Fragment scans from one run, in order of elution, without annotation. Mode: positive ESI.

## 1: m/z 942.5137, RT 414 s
mz int
158.967 9
200.947 6
226.953 35
294.936 7
336.926 10
398.961 6
404.928 6
431.930 6
476.949 6
498.821 6
513.229 6
579.275 6
601.183 6
634.866 7
643.187 6
696.277 6
738.553 100
739.553 29
740.545 20
760.531 15
819.491 6
939.584 6

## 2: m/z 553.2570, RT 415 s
mz int
106.965 2
151.148 2
163.126 3
165.088 2
171.026 2
252.868 2
264.271 18
265.273 4
283.277 2
299.233 3
307.187 3
412.381 2
419.184 7
420.222 3
421.002 2
507.275 2
513.274 2
517.692 2
550.541 2
550.630 48
551.635 21
553.258 100

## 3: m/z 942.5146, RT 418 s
mz int
140.070 3
185.872 4
200.953 3
226.951 9
228.962 3
264.926 5
268.940 3
328.902 6
388.850 4
430.927 4
465.137 3
531.865 5
539.184 5
605.606 4
611.559 3
738.552 100
739.037 4
739.556 19
740.542 8
742.573 5
760.529 12
761.548 8

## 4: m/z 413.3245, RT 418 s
mz int
79.055 8
119.085 8
140.978 8
151.107 7
164.938 8
184.071 15
184.888 9
186.892 8
213.149 12
221.086 9
257.046 9
264.268 8
293.144 12
299.276 7
336.950 6
340.234 10
344.139 7
345.203 14
368.149 11
369.124 8
411.476 11
413.324 100

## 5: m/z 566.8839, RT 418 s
mz int
79.053 18
90.978 72
158.966 75
223.098 10
226.882 15
226.952 100
228.968 11
240.271 22
264.265 13
269.307 9
282.285 16
283.279 19
284.293 22
285.091 12
300.288 35
311.295 19
346.784 9
525.414 11
550.540 9
564.386 10
564.523 21
564.615 53

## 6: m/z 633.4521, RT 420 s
mz int
90.974 9
122.071 4
158.965 49
181.085 5
224.237 4
226.951 48
227.961 4
255.157 4
264.268 21
277.092 4
282.288 5
294.862 6
312.158 4
615.394 4
629.767 4
630.680 4
631.352 4
631.404 8
631.456 5
631.581 9
631.654 4
633.450 100

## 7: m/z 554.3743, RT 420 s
mz int
80.950 8
83.058 10
158.966 11
200.953 9
216.924 20
226.952 23
228.024 10
264.267 17
282.279 13
283.273 10
339.687 8
386.241 9
475.302 9
497.283 8
514.981 9
518.497 10
551.351 12
551.637 69
552.529 10
552.574 12
552.643 17
554.374 100

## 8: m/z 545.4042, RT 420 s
mz int
97.067 3
184.887 3
200.947 3
202.958 3
204.980 3
216.022 3
226.880 7
242.943 3
244.883 4
245.078 4
252.880 6
256.268 4
257.268 6
285.303 3
311.295 3
329.133 3
363.223 4
510.473 3
542.442 4
542.567 27
543.561 11
545.402 100

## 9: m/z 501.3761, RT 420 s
mz int
90.978 33
141.078 3
158.964 44
173.080 3
182.894 4
184.892 20
185.887 4
186.900 3
226.953 12
227.958 3
251.087 3
252.878 4
257.210 3
313.146 3
320.867 5
387.000 3
437.195 3
438.214 3
499.277 4
499.382 3
499.515 3
501.376 100

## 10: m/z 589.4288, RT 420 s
mz int
132.011 5
182.895 3
184.886 5
186.883 3
206.052 3
217.937 3
224.235 4
226.949 3
250.175 6
252.869 5
263.128 4
264.265 3
292.298 3
315.227 3
320.867 5
437.193 4
460.325 3
515.282 3
586.597 6
587.340 5
587.536 5
589.430 100

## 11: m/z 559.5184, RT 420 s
mz int
90.979 34
158.965 25
216.925 21
218.929 8
226.954 9
283.268 20
289.888 9
299.032 9
299.193 9
357.151 21
359.170 11
360.213 8
375.163 10
519.396 11
539.542 10
539.850 10
545.869 12
556.509 8
556.570 59
557.433 17
557.584 16
559.519 100

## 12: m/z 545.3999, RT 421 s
mz int
184.886 5
208.135 3
226.878 5
226.960 5
244.897 3
252.283 4
252.886 4
266.925 3
272.985 3
275.125 3
294.863 3
298.344 5
304.130 3
313.297 4
323.123 3
343.992 3
443.346 3
481.123 3
530.447 3
542.560 16
543.569 8
545.403 100

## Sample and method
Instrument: maXis
Preparation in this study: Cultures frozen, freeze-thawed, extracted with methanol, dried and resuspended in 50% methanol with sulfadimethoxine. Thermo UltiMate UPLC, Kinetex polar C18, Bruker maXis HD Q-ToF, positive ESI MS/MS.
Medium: fecal culture medium with bile salts
Extract: methanol
Time: 72 h anaerobic incubation
Strain: Catabacter hongkongensis AB8_9
Run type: medium control
Method: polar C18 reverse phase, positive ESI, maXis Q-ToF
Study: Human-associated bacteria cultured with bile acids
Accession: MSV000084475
